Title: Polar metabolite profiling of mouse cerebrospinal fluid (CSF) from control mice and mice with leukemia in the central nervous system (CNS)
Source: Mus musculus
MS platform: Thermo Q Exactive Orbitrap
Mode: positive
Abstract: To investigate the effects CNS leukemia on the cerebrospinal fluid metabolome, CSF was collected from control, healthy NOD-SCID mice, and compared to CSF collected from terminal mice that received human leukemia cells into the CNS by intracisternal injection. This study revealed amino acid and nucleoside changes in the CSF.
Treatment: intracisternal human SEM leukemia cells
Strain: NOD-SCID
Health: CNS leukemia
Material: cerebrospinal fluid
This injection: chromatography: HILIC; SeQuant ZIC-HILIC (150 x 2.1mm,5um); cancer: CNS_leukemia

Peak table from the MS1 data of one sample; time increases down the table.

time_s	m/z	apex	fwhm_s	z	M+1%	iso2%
259	143.086	9.5e5	22	-	-	-
259	143.089	5.3e5	19	-	-	-
259	355.074	3.9e5	19	-	-	-
259	143.035	3.6e5	13	-	-	-
259	145.088	3.4e5	22	-	-	-
259	357.128	2.3e5	60	-	-	-
261	262.201	6.0e5	13	-	-	-
261	175.107	3.8e5	38	-	-	-
261	261.107	3.7e5	78	-	-	-
261	223.071	2.3e5	60	-	-	-
262	217.118	2.3e6	19	-	-	-
262	144.078	1.2e6	22	-	-	-
262	143.075	1.2e6	14	-	-	-
262	124.063	7.2e5	22	-	-	-
262	303.070	7.0e5	24	-	-	-
262	145.085	6.7e5	22	-	-	-
262	269.076	6.6e5	11	-	-	-
262	445.945	6.1e5	52	-	-	-
262	298.102	2.0e5	38	-	-	-
262	154.086	2.0e5	13	-	-	-
264	112.039	2.0e6	24	-	-	-
264	199.107	1.4e6	21	-	-	-
264	271.092	1.1e6	41	-	-	-
264	841.947	1.1e6	49	-	-	-
264	287.076	9.8e5	11	-	-	-
264	236.112	9.5e5	43	-	-	-
264	276.107	4.2e5	101	-	-	-
264	143.127	3.8e5	19	-	-	-
264	602.019	3.8e5	17	-	-	-
264	143.091	3.8e5	19	-	-	-
264	238.092	3.7e5	29	-	-	-
264	245.076	3.3e5	25	-	-	-
264	570.046	3.1e5	11	-	-	-
264	145.097	2.4e5	24	-	-	-
264	246.060	2.2e5	60	-	-	-
264	445.935	2.1e5	28	-	-	-
264	143.070	2.0e5	14	-	-	-
265	302.086	4.7e5	49	-	-	-
265	269.065	2.7e5	17	-	-	-
265	284.123	2.2e5	46	-	-	-
265	164.128	2.1e5	16	-	-	-
265	96.044	2.1e5	36	-	-	-
267	203.055	1.7e6	40	1	11	-
267	107.060	1.6e6	22	-	-	-
267	187.071	1.2e6	19	-	-	-
267	157.049	7.2e5	22	-	-	-
267	288.126	4.7e5	33	-	-	-
267	139.039	3.3e5	29	-	-	-
269	143.036	4.2e5	11	-	-	-
269	294.112	3.7e5	17	-	-	-
269	221.058	3.0e5	16	-	-	-
269	444.031	2.6e5	36	-	-	-
269	256.968	2.2e5	19	-	-	-
269	378.074	2.1e5	11	-	-	-
269	140.126	2.0e5	49	-	-	-
270	136.097	2.3e6	10	-	-	-
270	115.086	7.5e5	11	-	-	-
270	284.075	4.7e5	35	-	-	-
270	113.023	2.1e5	30	-	-	-
270	354.987	2.0e5	11	-	-	-
272	295.109	1.7e6	24	1	17	-
272	218.138	1.6e6	32	1	14	-
272	217.081	1.2e6	43	-	-	-
272	235.128	2.6e5	16	-	-	-
272	302.170	2.2e5	33	-	-	-
273	286.091	2.9e6	44	-	-	-
273	166.072	1.9e6	19	1	9	-
273	243.049	8.5e5	14	-	-	-
273	199.071	6.6e5	57	-	-	-
273	184.108	6.3e5	49	-	-	-
273	259.044	2.3e5	32	-	-	-
273	296.075	2.2e5	19	-	-	-
273	137.046	2.1e5	14	-	-	-
275	272.076	5.3e5	46	-	-	-
275	221.121	4.5e5	97	-	-	-
275	114.062	3.8e5	16	-	-	-
275	122.060	3.4e5	17	-	-	-
275	257.094	3.3e5	29	-	-	-
275	346.112	2.6e5	65	-	-	-
277	224.055	1.2e6	35	-	-	-
277	128.034	8.7e5	16	-	-	-
277	178.071	2.2e5	46	-	-	-
277	257.185	2.2e5	27	-	-	-
277	413.099	2.1e5	13	-	-	-
278	141.066	2.0e6	25	1	10	-
278	115.063	6.3e5	16	-	-	-
278	164.082	4.3e5	13	-	-	-
278	114.070	3.7e5	16	-	-	-
278	287.095	3.7e5	48	-	-	-
278	128.042	2.8e5	44	-	-	-
278	335.116	2.2e5	38	-	-	-
280	241.154	2.0e6	35	-	-	-
280	88.076	9.7e5	14	-	-	-
280	270.116	5.7e5	49	-	-	-
280	258.169	5.5e5	14	-	-	-
280	230.149	4.3e5	13	-	-	-
280	115.050	2.4e5	19	-	-	-
280	145.133	2.2e5	6	-	-	-
281	146.117	5.9e5	24	-	-	-
281	140.143	3.0e5	14	-	-	-
